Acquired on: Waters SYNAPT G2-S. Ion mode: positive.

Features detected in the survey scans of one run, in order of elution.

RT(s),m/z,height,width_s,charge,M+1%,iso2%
853,714.593,5.0e2,12,-,-,-
853,327.078,4.3e2,15,-,-,-
853,747.584,4.2e2,6,-,-,-
853,705.549,4.2e2,9,-,-,-
853,949.773,4.2e2,9,-,-,-
853,419.319,3.6e2,14,-,-,-
853,511.405,2.9e2,11,-,-,-
853,341.266,2.9e2,17,-,-,-
853,751.591,2.8e2,10,-,-,-
853,369.352,2.5e2,5,-,-,-
853,214.105,2.5e2,5,-,-,-
853,193.139,2.4e2,6,-,-,-
855,947.415,5.9e2,36,-,-,-
855,295.085,4.1e2,22,-,-,-
855,231.131,4.0e2,7,-,-,-
855,441.338,3.3e2,6,-,-,-
855,83.052,3.2e2,8,-,-,-
855,164.085,2.7e2,7,-,-,-
855,703.572,3.8e2,18,-,-,-
856,453.790,4.6e2,9,-,-,-
856,227.100,3.2e2,13,-,-,-
856,146.064,2.9e2,4,-,-,-
856,551.641,2.9e2,10,-,-,-
856,427.308,2.6e2,11,-,-,-
856,745.614,2.6e2,9,-,-,-
857,171.142,4.7e2,15,-,-,-
857,719.530,4.6e2,9,-,-,-
857,121.068,3.9e2,34,-,-,-
857,698.612,3.7e2,8,-,-,-
857,183.107,2.9e2,17,-,-,-
857,799.651,2.9e2,3,-,-,-
857,483.377,2.8e2,12,-,-,-
857,701.551,2.7e2,6,-,-,-
857,469.358,2.4e2,13,-,-,-
858,677.457,3.7e2,10,-,-,-
858,443.311,3.0e2,6,-,-,-
858,570.427,2.8e2,9,-,-,-
858,332.332,2.6e2,5,-,-,-
858,891.447,2.5e2,7,-,-,-
858,455.344,2.5e2,7,-,-,-
